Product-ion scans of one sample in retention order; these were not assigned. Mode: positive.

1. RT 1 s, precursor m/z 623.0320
269.922 55
289.930 82
290.914 49
291.926 44
329.947 52
331.943 135
351.950 96
353.945 63
373.956 55
393.963 271
395.960 46
413.971 181
415.967 158
455.983 230
457.979 79
475.990 270
477.985 399
478.987 56
540.004 999
541.007 113
558.016 365
623.032 898

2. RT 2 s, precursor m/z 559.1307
90.943 28
289.916 26
477.933 21
559.129 999

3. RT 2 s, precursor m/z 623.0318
269.923 37
289.930 58
290.916 43
329.947 36
331.943 106
351.950 75
353.947 43
393.963 186
413.971 109
415.965 118
455.982 145
457.977 51
475.989 203
477.985 334
478.985 36
540.003 892
541.006 110
558.014 260
623.032 999

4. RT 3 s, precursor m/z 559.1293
284.896 19
431.135 20
559.129 999

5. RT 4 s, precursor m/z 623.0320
289.930 53
331.942 84
351.952 67
353.944 38
393.963 171
413.970 110
415.967 123
455.982 153
457.978 44
475.989 204
477.986 290
540.004 836
541.005 92
558.014 247
623.031 999

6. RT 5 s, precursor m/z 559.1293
225.030 22
242.902 25
357.053 23
458.923 22
559.129 999

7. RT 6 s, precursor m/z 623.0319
289.930 54
291.925 40
331.943 107
351.951 66
353.946 37
393.963 201
413.971 113
415.965 107
455.983 162
457.977 54
475.989 181
477.985 323
540.004 833
541.005 94
558.014 234
623.031 999

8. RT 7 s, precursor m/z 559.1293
288.905 15
331.210 17
559.130 999

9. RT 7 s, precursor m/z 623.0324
269.922 36
289.930 59
290.915 34
331.943 99
333.938 35
351.951 62
353.946 37
393.963 185
395.958 36
413.969 116
415.966 112
455.981 147
457.978 48
475.989 168
477.985 294
478.986 40
540.004 816
541.005 92
558.016 271
623.032 999

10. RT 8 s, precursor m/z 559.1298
301.055 19
373.164 20
466.378 19
557.150 24
559.129 999

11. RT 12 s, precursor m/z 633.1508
199.925 35
218.968 51
266.998 40
404.930 45
410.990 39
461.890 43
472.903 38
475.036 43
512.506 39
537.993 47
622.032 101
623.029 36
631.166 36
633.150 999

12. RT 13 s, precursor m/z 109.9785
65.000 39
66.009 19
67.016 12
68.024 11
77.003 11
79.022 12
80.014 40
81.035 17
86.957 11
91.023 14
92.016 170
93.025 146
106.033 131
107.042 324
108.050 999

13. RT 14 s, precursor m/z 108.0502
65.002 86
66.008 28
67.016 20
79.019 37
80.015 15
81.035 7
91.022 7
92.017 200
93.025 204
94.028 32
95.015 10
96.013 9
105.013 5
106.034 187
108.050 999

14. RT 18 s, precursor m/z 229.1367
70.028 725
80.015 44
84.010 98
86.063 430
96.049 42
100.045 66
103.024 105
107.019 37
108.050 96
116.041 999
117.045 38
125.080 60
128.044 115
142.061 41
151.047 158
163.049 81
165.066 86
167.095 40
181.073 38
195.093 41
197.110 41
229.136 66

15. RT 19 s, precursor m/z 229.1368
70.028 546
79.019 189
84.011 140
86.063 443
100.044 119
103.022 305
105.038 170
107.019 418
108.049 487
111.014 158
116.041 999
124.995 130
128.043 276
131.021 155
142.007 133
151.048 508
152.047 112
156.078 112
165.065 215
186.088 108
187.063 124
227.099 148

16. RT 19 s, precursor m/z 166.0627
77.002 40
79.020 46
90.990 35
91.022 120
92.017 52
93.025 65
94.030 46
95.017 81
103.023 840
104.024 82
107.018 106
108.050 530
109.057 34
115.026 58
118.039 51
118.990 38
119.020 39
119.044 42
120.052 999
121.055 147
142.040 49
150.028 35

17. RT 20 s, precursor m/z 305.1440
107.019 76
108.050 143
128.043 67
136.034 110
179.095 98
186.085 73
187.063 83
213.084 163
227.100 85
237.090 78
241.083 97
245.112 131
255.100 173
265.088 76
273.110 447
274.114 92
275.124 79
283.100 88
287.123 139
301.113 129
303.128 259
305.143 999

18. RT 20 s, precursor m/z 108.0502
65.001 92
66.009 36
67.016 20
77.002 11
77.998 12
79.019 28
80.014 36
91.022 11
92.016 192
93.024 202
94.030 15
95.017 6
96.011 7
106.035 150
108.050 999

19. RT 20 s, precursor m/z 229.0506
70.027 245
108.050 240
116.042 188
117.028 144
130.038 162
130.991 263
132.054 301
135.029 140
140.047 172
157.053 439
168.058 137
174.057 166
175.065 184
182.071 154
185.086 155
187.066 999
188.071 135
192.962 168
199.103 918
201.082 223
213.083 343
229.051 324

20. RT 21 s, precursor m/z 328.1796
108.050 103
110.066 212
173.036 35
185.074 35
211.093 35
213.072 554
214.075 73
223.092 45
231.084 40
239.090 91
239.126 52
241.106 57
255.158 34
267.123 62
268.122 46
275.130 38
292.159 34
293.141 53
310.168 122
311.168 38
326.163 166
328.180 999

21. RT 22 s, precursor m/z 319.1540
108.049 15
151.048 14
163.050 101
164.046 12
181.065 10
186.066 12
187.066 14
195.080 11
213.083 62
214.088 21
225.086 11
227.101 22
228.107 68
229.112 18
241.116 19
246.084 27
259.125 12
287.126 999
288.129 174
289.131 32
317.144 67
319.154 447

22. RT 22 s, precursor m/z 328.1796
108.050 695
109.054 88
110.066 208
166.060 62
173.033 53
187.061 65
197.023 51
199.092 67
212.088 52
213.074 511
214.075 56
239.090 186
239.126 72
241.103 100
251.091 71
253.101 60
267.123 143
281.137 65
298.135 62
310.169 138
326.164 864
328.180 999

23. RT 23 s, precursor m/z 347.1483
108.049 106
136.035 243
185.071 122
186.078 185
200.095 190
201.038 115
213.084 147
225.081 168
227.086 114
229.113 205
238.092 116
243.090 113
253.118 527
270.107 109
271.130 999
272.131 130
287.126 298
303.108 373
315.123 263
317.140 179
345.147 222
345.167 261

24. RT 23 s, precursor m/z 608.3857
87.010 102
89.026 356
103.007 74
116.042 83
131.041 68
133.059 999
134.058 91
177.089 558
213.068 101
213.103 83
237.065 70
279.122 127
347.146 68
348.185 82
355.066 106
364.127 66
368.181 68
378.124 96
591.356 154
592.358 75
605.270 127
606.268 157

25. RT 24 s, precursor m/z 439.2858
70.029 313
86.063 140
98.028 75
108.050 54
116.040 124
126.029 104
128.042 64
136.033 55
137.022 50
167.131 51
181.076 64
183.127 939
184.131 159
211.125 573
212.129 116
229.137 999
230.139 152
326.195 469
327.198 131
342.195 139
410.170 52
437.229 268

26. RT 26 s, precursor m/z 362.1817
89.026 119
108.050 93
124.052 101
133.061 104
180.151 126
181.155 98
193.112 89
227.099 84
269.121 93
283.131 105
285.148 119
287.131 139
297.117 286
298.117 87
299.116 89
301.143 181
315.127 442
316.129 156
329.136 171
331.155 143
360.214 95
362.181 999

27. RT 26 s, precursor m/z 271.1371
69.008 22
84.924 16
105.038 29
107.042 28
108.050 58
111.036 19
112.044 18
120.051 15
123.036 24
124.034 20
128.081 18
128.115 44
136.037 24
138.051 28
161.044 17
163.049 105
165.065 999
166.066 81
168.045 22
195.079 21
241.121 17
255.098 15

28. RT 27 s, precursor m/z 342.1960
110.066 197
152.119 40
199.092 36
225.108 39
227.089 417
228.092 66
237.110 27
253.107 131
253.143 53
255.122 69
263.128 33
265.107 58
269.175 42
281.140 64
289.145 30
295.156 57
306.174 32
307.158 78
324.184 124
325.189 24
340.180 75
342.196 999

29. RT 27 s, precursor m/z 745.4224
147.041 5
299.048 9
359.025 8
745.422 999

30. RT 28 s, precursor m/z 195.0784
82.006 83
95.017 50
103.023 65
105.041 43
107.017 73
108.014 60
123.063 999
124.065 118
132.027 75
132.054 59
133.074 61
135.014 66
137.044 45
151.050 69
156.041 54
161.004 46
161.049 47
165.065 165
171.026 44
177.048 50
182.064 61
193.149 947

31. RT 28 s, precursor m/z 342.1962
110.066 154
184.090 42
211.093 34
212.087 49
225.108 32
227.089 265
228.091 49
239.089 28
253.107 141
253.142 44
254.108 31
255.121 45
263.127 34
265.109 36
277.145 31
281.139 58
282.138 29
295.156 115
307.157 59
324.184 84
340.180 999
342.196 831

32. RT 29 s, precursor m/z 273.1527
79.020 6
105.038 13
128.116 8
152.047 7
163.048 24
164.048 6
165.065 69
174.059 7
177.063 6
200.085 7
201.082 13
202.089 21
213.084 8
215.100 16
227.102 7
228.106 8
240.121 16
241.127 7
243.133 311
244.134 23
271.136 31
273.152 999

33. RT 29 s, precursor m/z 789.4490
89.025 7
237.059 7
789.448 999

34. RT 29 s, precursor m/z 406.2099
89.028 28
130.059 18
133.059 43
136.035 24
144.053 20
177.088 35
180.043 16
249.090 16
261.144 20
265.140 41
305.094 17
314.093 20
333.240 18
345.173 35
359.127 18
374.142 17
376.177 37
389.162 24
403.187 19
404.165 26
404.209 43
406.210 999

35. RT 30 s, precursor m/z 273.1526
84.011 10
105.040 17
108.050 22
120.016 11
128.045 11
163.049 37
165.063 60
166.026 15
177.069 17
183.047 16
202.089 11
208.043 12
208.081 10
213.085 12
215.101 19
219.072 12
240.120 19
243.133 276
244.136 15
245.051 14
271.137 37
273.152 999

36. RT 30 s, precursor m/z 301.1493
108.051 24
163.017 21
163.049 999
164.051 67
165.065 296
166.064 18
177.066 89
191.062 24
195.077 33
201.081 58
202.090 177
209.095 25
217.076 27
229.078 17
229.116 20
243.131 34
245.113 226
246.114 28
255.097 20
271.094 17
271.130 75
287.074 24

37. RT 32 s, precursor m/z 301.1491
108.051 25
128.040 16
163.049 999
164.050 59
165.065 231
166.064 19
171.054 16
177.067 140
182.063 16
195.079 58
201.081 22
202.093 60
207.079 19
209.097 22
210.075 18
211.067 22
229.114 22
231.060 20
245.111 66
246.100 16
271.131 25
288.133 19

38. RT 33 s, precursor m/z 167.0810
73.010 120
79.020 91
80.013 105
84.925 365
91.020 138
93.002 111
103.024 242
106.038 115
107.019 145
108.049 308
109.051 108
111.014 98
120.052 130
121.057 144
122.033 350
123.041 105
132.985 492
133.986 95
138.028 187
150.029 177
151.000 999
152.001 150

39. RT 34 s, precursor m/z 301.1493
105.040 36
108.051 35
157.077 18
161.040 18
163.049 999
164.051 65
165.065 175
177.066 104
187.066 19
195.077 23
202.090 17
209.095 26
226.091 24
227.060 19
229.115 97
240.948 24
241.114 36
243.081 17
245.117 29
271.127 18
273.147 20
299.165 35

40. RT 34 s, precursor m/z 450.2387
89.026 63
133.059 58
144.048 21
177.091 31
181.076 20
189.013 20
221.121 25
225.028 30
253.026 20
253.057 20
307.095 20
337.082 20
340.081 25
359.111 22
416.158 34
418.170 23
420.159 23
421.169 19
447.226 48
447.284 28
448.207 88
450.237 999

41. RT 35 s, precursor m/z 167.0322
73.012 51
74.990 108
84.925 299
102.938 33
103.022 140
104.950 49
107.020 50
108.052 148
114.975 93
120.050 82
122.032 113
123.041 39
132.987 674
133.987 79
136.011 107
138.027 161
149.019 148
150.026 95
150.999 999
152.000 135
152.997 36
167.034 69

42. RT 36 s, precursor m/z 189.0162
105.039 24
114.972 46
116.041 38
128.041 53
130.035 23
132.986 362
133.988 49
134.987 22
144.022 25
149.020 204
150.999 871
152.001 57
152.985 26
167.033 191
168.961 22
169.011 999
170.013 136
170.039 24
172.972 57
174.033 25
177.021 30
187.062 28

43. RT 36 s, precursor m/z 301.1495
105.036 21
108.050 156
136.034 19
163.049 999
164.051 54
165.064 142
177.065 155
195.081 61
197.027 17
197.077 17
213.082 19
215.098 65
225.089 23
229.114 50
235.199 17
237.088 17
239.109 20
241.120 25
243.134 26
258.957 40
269.123 24
271.136 22

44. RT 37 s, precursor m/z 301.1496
84.924 17
108.050 86
122.031 16
128.042 19
163.049 999
164.050 47
165.065 112
172.040 20
174.078 16
177.066 116
178.069 17
186.075 17
195.078 28
213.103 21
215.102 20
228.088 27
229.113 18
239.100 18
245.116 18
268.066 17
273.140 16
299.161 24

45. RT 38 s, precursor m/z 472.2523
89.027 34
133.059 46
136.044 21
144.051 29
177.091 33
263.126 22
284.112 19
289.046 18
301.061 19
314.116 19
405.127 22
428.222 18
437.206 33
439.181 22
440.173 27
443.187 24
469.200 99
469.242 65
470.201 56
470.236 42
470.296 22
472.251 999

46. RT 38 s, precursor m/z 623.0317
269.922 36
289.930 61
329.946 36
331.943 101
351.951 68
353.947 37
393.963 189
395.957 44
413.969 111
415.965 123
455.983 171
457.979 46
475.990 176
477.985 335
478.986 41
540.003 828
541.004 105
558.015 261
559.017 35
623.032 999

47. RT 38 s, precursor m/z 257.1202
75.008 33
105.043 27
114.063 39
120.027 92
124.013 54
124.996 29
134.037 54
151.048 52
153.077 31
163.049 67
169.146 34
171.009 28
195.067 40
204.117 33
215.076 48
220.103 29
228.084 28
237.081 173
238.080 33
242.092 47
255.191 168
257.121 999

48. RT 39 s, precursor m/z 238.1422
77.002 11
79.019 31
103.023 102
105.039 999
106.042 76
134.069 99
135.072 17
238.142 445

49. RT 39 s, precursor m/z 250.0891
108.050 999
119.055 39
135.056 41
151.074 52
152.080 46
160.087 56
162.066 36
163.051 46
178.064 77
188.050 57
188.126 51
189.088 45
192.047 65
194.967 46
204.116 57
219.064 42
222.134 63
224.974 71
227.016 105
242.985 72
248.112 74
248.150 72

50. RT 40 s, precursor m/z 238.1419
77.003 21
79.019 77
103.023 84
105.039 999
106.043 73
134.070 131
147.079 12
238.142 387

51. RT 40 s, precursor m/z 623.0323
289.929 39
290.915 36
331.944 82
351.951 60
393.964 150
395.958 38
413.970 102
415.967 101
455.983 150
457.979 55
475.989 153
477.985 305
540.004 816
541.006 94
558.016 259
623.032 999

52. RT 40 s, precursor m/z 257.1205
108.036 136
120.026 190
121.047 266
122.057 290
128.044 63
129.044 66
145.042 68
149.083 180
150.089 157
151.050 83
154.049 66
163.049 72
164.047 145
170.045 73
172.049 84
186.070 908
187.072 93
190.024 71
195.065 76
237.081 439
255.132 999
257.120 764

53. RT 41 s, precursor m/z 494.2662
89.025 24
128.044 9
133.059 38
144.051 26
166.066 23
177.067 18
177.092 35
188.084 13
207.080 29
221.120 11
229.058 9
392.172 12
404.148 8
462.161 16
462.222 8
464.234 8
477.249 9
491.201 8
491.261 42
491.760 18
492.244 28
494.267 999

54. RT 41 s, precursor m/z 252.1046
101.029 91
108.050 999
118.035 98
122.055 84
129.040 63
146.033 88
152.082 56
162.034 87
169.009 52
178.063 102
180.079 62
186.071 233
192.042 71
195.063 69
204.123 76
206.065 67
222.135 129
227.014 73
234.131 61
237.083 122
242.984 99
250.128 336

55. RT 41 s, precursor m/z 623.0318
269.922 39
289.931 51
331.943 111
351.950 87
373.956 40
393.963 193
413.970 121
415.966 128
455.982 173
457.978 51
475.989 206
477.986 341
540.004 879
541.008 93
558.016 287
623.032 999

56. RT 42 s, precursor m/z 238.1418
79.019 56
91.022 14
103.023 135
105.039 999
106.041 59
120.056 15
130.973 15
132.052 12
133.025 12
134.070 85
137.017 12
147.079 14
152.045 13
163.048 46
166.024 16
172.092 25
177.075 17
178.025 12
180.039 15
209.027 19
222.107 23
238.142 423

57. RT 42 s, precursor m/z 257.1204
120.030 155
121.049 111
122.055 429
123.011 78
123.055 80
129.043 85
150.092 140
152.044 118
154.050 125
158.071 133
163.046 108
165.028 74
178.054 73
186.070 999
187.073 171
193.021 79
195.063 72
196.074 76
237.079 454
238.085 93
255.135 798
257.119 410

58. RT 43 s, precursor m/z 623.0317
289.932 42
331.944 83
351.950 68
353.945 39
393.963 175
413.971 119
415.965 115
455.983 157
457.979 49
475.989 185
477.985 320
540.004 826
541.005 97
558.015 263
623.032 999

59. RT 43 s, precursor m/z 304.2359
69.033 34
93.037 25
95.053 42
97.032 39
107.055 35
111.086 36
135.091 152
137.034 21
144.047 24
153.103 92
154.061 23
163.049 135
164.051 52
165.063 25
189.084 39
201.081 28
204.083 43
227.145 41
229.079 45
247.129 24
273.105 22
304.236 999

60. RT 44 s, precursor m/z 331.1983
163.049 829
164.052 41
165.064 59
177.065 97
178.068 12
195.078 35
209.094 17
225.091 43
226.092 14
239.106 62
240.109 9
241.079 13
241.120 9
257.113 58
269.115 16
301.145 13
331.198 999

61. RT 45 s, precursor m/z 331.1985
163.049 622
164.050 36
165.065 44
177.066 82
195.078 35
207.081 12
209.094 16
211.067 10
213.085 11
225.091 18
226.092 11
229.117 6
239.102 88
240.108 14
241.079 12
241.118 11
255.097 9
257.113 165
258.117 23
301.144 9
331.199 999

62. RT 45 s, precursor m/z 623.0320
289.931 40
331.943 70
351.950 73
393.963 182
413.970 120
415.966 100
455.983 130
457.977 54
475.989 179
477.985 293
540.003 792
541.007 80
558.015 244
623.031 999

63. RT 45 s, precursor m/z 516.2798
133.059 67
144.052 45
166.066 45
177.089 34
207.077 28
221.120 23
229.058 16
277.087 19
379.155 18
383.131 19
401.149 16
426.113 17
435.211 19
482.219 22
483.179 24
484.217 26
486.198 17
513.169 22
513.226 30
513.267 43
514.257 56
516.281 999

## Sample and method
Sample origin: Rivulariaceae (cyanobacteria)
Mass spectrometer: maXis
Method: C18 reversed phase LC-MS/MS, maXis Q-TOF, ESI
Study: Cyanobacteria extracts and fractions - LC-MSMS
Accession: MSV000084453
